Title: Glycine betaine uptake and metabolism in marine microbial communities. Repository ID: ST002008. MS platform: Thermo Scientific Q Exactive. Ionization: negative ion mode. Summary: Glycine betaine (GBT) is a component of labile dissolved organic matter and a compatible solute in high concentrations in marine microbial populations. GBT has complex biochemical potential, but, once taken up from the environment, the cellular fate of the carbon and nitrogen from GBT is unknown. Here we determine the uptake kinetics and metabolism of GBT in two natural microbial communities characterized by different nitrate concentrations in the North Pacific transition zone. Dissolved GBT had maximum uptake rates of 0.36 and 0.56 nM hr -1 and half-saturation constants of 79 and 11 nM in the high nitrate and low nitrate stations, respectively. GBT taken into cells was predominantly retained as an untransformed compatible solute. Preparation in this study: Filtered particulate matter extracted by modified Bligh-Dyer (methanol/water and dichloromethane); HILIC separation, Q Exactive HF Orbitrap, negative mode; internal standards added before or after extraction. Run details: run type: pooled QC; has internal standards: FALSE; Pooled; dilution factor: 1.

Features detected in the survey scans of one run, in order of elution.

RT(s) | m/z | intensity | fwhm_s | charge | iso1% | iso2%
248 | 121.0510 | 3.5e5 | 14 | - | - | -
248 | 130.0401 | 3.2e5 | 10 | - | - | -
248 | 111.0553 | 3.1e5 | 10 | - | - | -
248 | 124.0506 | 2.7e5 | 12 | - | - | -
248 | 133.0511 | 2.6e5 | 8 | - | - | -
248 | 107.0240 | 2.5e5 | 13 | - | - | -
248 | 122.0349 | 2.3e5 | 10 | - | - | -
248 | 96.0556 | 1.6e5 | 7 | - | - | -
248 | 162.0666 | 1.4e5 | 11 | - | - | -
248 | 108.0192 | 1.4e5 | 7 | - | - | -
248 | 72.0079 | 1.3e5 | 6 | - | - | -
248 | 92.0495 | 1.1e5 | 8 | - | - | -
249 | 145.0512 | 5.4e5 | 7 | - | - | -
249 | 65.0134 | 5.3e5 | 5 | - | - | -
249 | 110.0349 | 3.5e5 | 4 | - | - | -
249 | 81.0446 | 3.1e5 | 6 | - | - | -
249 | 150.0665 | 2.9e5 | 23 | - | - | -
249 | 95.0240 | 2.2e5 | 8 | - | - | -
249 | 210.0592 | 2.2e5 | 26 | - | - | -
249 | 159.0669 | 2.1e5 | 7 | - | - | -
249 | 99.0189 | 1.9e5 | 6 | - | - | -
250 | 82.0287 | 5.2e5 | 10 | - | - | -
250 | 93.0447 | 2.2e5 | 17 | - | - | -
250 | 111.0189 | 1.8e5 | 14 | - | - | -
250 | 134.8938 | 1.2e5 | 6 | - | - | -
251 | 506.8330 | 1.3e5 | 10 | - | - | -
251 | 357.0624 | 1.1e5 | 7 | - | - | -
252 | 141.0006 | 8.9e4 | 27 | - | - | -
254 | 227.2016 | 1.6e5 | 72 | - | - | -
254 | 99.9247 | 1.5e5 | 21 | - | - | -
255 | 137.0347 | 2.9e5 | 29 | - | - | -
255 | 112.9982 | 1.5e5 | 53 | - | - | -
256 | 60.9672 | 4.2e5 | 8 | - | - | -
257 | 228.0644 | 1.7e5 | 10 | - | - | -
257 | 116.0290 | 1.3e5 | 12 | - | - | -
257 | 117.0547 | 1.2e5 | 6 | - | - | -
258 | 110.0349 | 2.2e5 | 10 | - | - | -
259 | 506.8331 | 1.3e5 | 18 | - | - | -
260 | 130.0401 | 3.7e5 | 6 | - | - | -
260 | 131.0354 | 3.3e5 | 6 | - | - | -
260 | 147.0666 | 1.4e5 | 8 | - | - | -
261 | 145.9827 | 1.3e5 | 29 | - | - | -
261 | 336.3278 | 1.2e5 | 9 | - | - | -
262 | 95.0240 | 1.3e5 | 12 | - | - | -
263 | 256.2366 | 2.8e5 | 69 | - | - | -
263 | 80.9156 | 1.1e5 | 12 | - | - | -
265 | 193.0503 | 1.8e5 | 49 | - | - | -
266 | 300.9798 | 2.1e5 | 11 | - | - | -
268 | 120.0557 | 5.7e5 | 4 | - | - | -
268 | 118.0401 | 4.7e5 | 5 | - | - | -
268 | 148.0507 | 4.3e5 | 7 | - | - | -
268 | 134.0351 | 4.2e5 | 6 | - | - | -
268 | 171.0669 | 3.6e5 | 7 | - | - | -
268 | 122.0349 | 3.4e5 | 5 | - | - | -
268 | 157.0512 | 3.3e5 | 6 | - | - | -
268 | 186.0780 | 3.2e5 | 5 | - | - | -
268 | 147.0668 | 3.2e5 | 5 | - | - | -
268 | 124.0506 | 2.4e5 | 5 | - | - | -
268 | 159.0668 | 2.4e5 | 17 | - | - | -
268 | 96.0080 | 1.1e5 | 10 | - | - | -
269 | 164.0346 | 1.4e5 | 22 | - | - | -
270 | 228.0641 | 1.9e5 | 19 | - | - | -
270 | 61.0097 | 1.7e5 | 13 | - | - | -
271 | 60.9570 | 3.0e5 | 10 | - | - | -
271 | 145.0861 | 1.3e5 | 6 | - | - | -
273 | 129.0548 | 1.1e5 | 9 | - | - | -
275 | 117.0183 | 1.0e5 | 7 | - | - | -
276 | 103.0390 | 1.4e5 | 12 | - | - | -
277 | 228.0609 | 2.0e5 | 14 | - | - | -
277 | 215.8375 | 1.6e5 | 13 | - | - | -
278 | 138.0188 | 1.2e5 | 7 | - | - | -
279 | 211.8825 | 1.2e5 | 9 | - | - | -
280 | 138.0664 | 1.6e5 | 8 | - | - | -
280 | 87.0076 | 1.5e5 | 30 | - | - | -
282 | 132.0558 | 6.2e5 | 8 | - | - | -
282 | 120.0557 | 4.5e5 | 6 | - | - | -
282 | 171.0668 | 3.0e5 | 9 | - | - | -
282 | 107.0434 | 2.1e5 | 8 | - | - | -
282 | 136.0508 | 2.0e5 | 8 | - | - | -
282 | 147.0668 | 1.7e5 | 7 | - | - | -
282 | 112.9846 | 1.5e5 | 48 | - | - | -
283 | 292.9232 | 2.5e5 | 5 | - | - | -
283 | 207.9449 | 1.8e5 | 31 | - | - | -
284 | 114.9351 | 5.9e5 | 4 | - | - | -
284 | 63.9913 | 3.2e5 | 20 | - | - | -
284 | 252.9304 | 1.6e5 | 18 | - | - | -
284 | 62.9843 | 1.4e5 | 6 | - | - | -
284 | 146.0239 | 1.3e5 | 30 | - | - | -
285 | 144.9747 | 1.0e5 | 8 | - | - | -
286 | 231.9437 | 1.1e5 | 5 | - | - | -
288 | 61.0018 | 6.3e5 | 12 | - | - | -
288 | 228.0599 | 2.1e5 | 18 | - | - | -
289 | 61.9912 | 3.3e5 | 11 | - | - | -
289 | 115.0390 | 2.7e5 | 35 | - | - | -
289 | 138.0187 | 8.5e4 | 7 | - | - | -
291 | 133.0510 | 3.1e5 | 15 | - | - | -
291 | 131.0354 | 2.4e5 | 7 | - | - | -
291 | 148.0508 | 2.3e5 | 8 | - | - | -
291 | 61.9981 | 1.9e5 | 14 | - | - | -
291 | 336.3277 | 9.9e4 | 12 | - | - | -
292 | 129.0912 | 1.2e5 | 17 | - | - | -
292 | 154.0866 | 1.2e5 | 7 | - | - | -
293 | 186.0781 | 2.0e5 | 14 | - | - | -
293 | 184.0069 | 1.3e5 | 19 | - | - | -
293 | 239.1403 | 1.0e5 | 9 | - | - | -
293 | 189.0775 | 7.1e4 | 8 | - | - | -
295 | 125.0347 | 1.2e5 | 10 | - | - | -
297 | 273.9175 | 1.6e5 | 32 | - | - | -
297 | 101.0233 | 1.5e5 | 8 | - | - | -
297 | 108.0556 | 8.3e4 | 8 | - | - | -
298 | 74.9896 | 1.7e5 | 16 | - | - | -
298 | 129.0548 | 9.9e4 | 10 | - | - | -
299 | 92.0243 | 3.8e5 | 6 | - | - | -
299 | 123.0554 | 2.7e5 | 9 | - | - | -
299 | 76.9688 | 1.3e5 | 12 | - | - | -
299 | 82.0399 | 6.2e5 | 6 | - | - | -
299 | 91.0291 | 5.5e5 | 27 | - | - | -
299 | 65.0134 | 4.1e5 | 8 | - | - | -
299 | 111.0553 | 3.5e5 | 8 | - | - | -
299 | 136.0507 | 2.3e5 | 15 | - | - | -
299 | 110.0349 | 2.0e5 | 17 | - | - | -
299 | 99.0189 | 1.7e5 | 11 | - | - | -
299 | 138.0188 | 1.2e5 | 16 | - | - | -
299 | 111.0190 | 1.2e5 | 8 | - | - | -
300 | 61.0270 | 2.8e5 | 26 | - | - | -
300 | 61.0098 | 1.9e5 | 17 | - | - | -
300 | 164.0347 | 1.4e5 | 27 | - | - | -
300 | 100.0394 | 9.5e4 | 9 | - | - | -
300 | 207.0873 | 8.0e4 | 7 | - | - | -
302 | 68.0131 | 3.4e5 | 14 | - | - | -
302 | 198.0783 | 1.0e5 | 7 | - | - | -
303 | 60.9579 | 2.0e5 | 8 | - | - | -
303 | 60.9747 | 1.4e5 | 8 | - | - | -
303 | 117.0183 | 1.1e5 | 8 | - | - | -
304 | 112.9846 | 1.5e5 | 46 | - | - | -
304 | 311.1693 | 8.4e4 | 8 | - | - | -
305 | 114.9352 | 6.7e5 | 15 | - | - | -
307 | 283.6376 | 8.6e4 | 10 | - | - | -
308 | 162.9594 | 5.6e5 | 69 | - | - | -
308 | 144.9746 | 1.1e5 | 7 | - | - | -
308 | 87.0077 | 9.4e4 | 8 | - | - | -
309 | 184.0070 | 9.8e4 | 10 | - | - | -
310 | 440.8611 | 1.6e5 | 9 | - | - | -
310 | 112.9982 | 1.6e5 | 33 | - | - | -
310 | 144.0558 | 1.3e5 | 6 | - | - | -
312 | 105.0448 | 3.9e5 | 12 | - | - | -
312 | 171.0668 | 3.1e5 | 8 | - | - | -
312 | 121.0509 | 3.1e5 | 7 | - | - | -
312 | 400.8685 | 2.7e5 | 45 | - | - | -
312 | 133.0510 | 2.6e5 | 6 | - | - | -
312 | 157.0512 | 2.6e5 | 7 | - | - | -
312 | 159.0668 | 2.3e5 | 7 | - | - | -
312 | 186.0781 | 1.7e5 | 7 | - | - | -
313 | 60.9474 | 3.7e5 | 71 | - | - | -
313 | 129.0912 | 1.2e5 | 16 | - | - | -
314 | 261.0966 | 3.2e5 | 22 | - | - | -
314 | 227.2017 | 1.5e5 | 30 | - | - | -
314 | 107.0241 | 1.5e5 | 9 | - | - | -
314 | 100.0394 | 1.0e5 | 10 | - | - | -
314 | 336.3278 | 1.2e5 | 4 | - | - | -
314 | 95.0240 | 1.1e5 | 7 | - | - | -
315 | 60.9668 | 3.5e5 | 14 | - | - | -
315 | 94.0287 | 2.2e5 | 23 | - | - | -
315 | 76.9688 | 1.4e5 | 15 | - | - | -
316 | 114.9352 | 6.3e5 | 8 | - | - | -
316 | 61.0170 | 6.3e5 | 7 | - | - | -
316 | 228.0548 | 1.9e5 | 29 | - | - | -
316 | 61.0098 | 1.6e5 | 6 | - | - | -
317 | 214.0805 | 1.9e5 | 26 | - | - | -
319 | 334.8967 | 3.2e5 | 52 | - | - | -
319 | 154.0866 | 9.2e4 | 10 | - | - | -
320 | 188.0929 | 1.0e5 | 13 | - | - | -
321 | 138.0664 | 1.3e5 | 19 | - | - | -
321 | 268.9249 | 1.1e5 | 6 | - | - | -
322 | 228.0557 | 1.9e5 | 5 | - | - | -
322 | 239.1405 | 1.0e5 | 7 | - | - | -
324 | 114.9351 | 5.8e5 | 5 | - | - | -
324 | 61.0170 | 3.2e5 | 6 | - | - | -
324 | 60.9570 | 2.7e5 | 26 | - | - | -
326 | 99.9247 | 1.0e5 | 7 | - | - | -
326 | 180.0897 | 2.1e5 | 20 | - | - | -
327 | 120.0557 | 6.7e5 | 5 | - | - | -
327 | 145.0511 | 6.0e5 | 6 | - | - | -
327 | 118.0401 | 5.4e5 | 7 | - | - | -
327 | 130.0402 | 5.3e5 | 6 | - | - | -
327 | 294.9040 | 4.8e5 | 46 | - | - | -
327 | 171.0669 | 3.9e5 | 5 | - | - | -
327 | 186.0782 | 3.3e5 | 4 | - | - | -
327 | 159.0669 | 3.2e5 | 10 | - | - | -
327 | 148.0508 | 3.2e5 | 5 | - | - | -
327 | 147.0668 | 2.4e5 | 7 | - | - | -
328 | 117.0184 | 1.1e5 | 6 | - | - | -
329 | 60.9797 | 4.5e5 | 8 | - | - | -
329 | 61.0101 | 1.3e5 | 7 | - | - | -
329 | 145.9828 | 8.4e4 | 8 | - | - | -
331 | 61.0049 | 2.8e5 | 25 | - | - | -
332 | 194.9055 | 1.5e5 | 19 | - | - | -
332 | 235.9667 | 1.1e5 | 15 | - | - | -
333 | 178.0806 | 2.1e5 | 29 | - | - | -
336 | 71.0127 | 6.6e5 | 32 | - | - | -
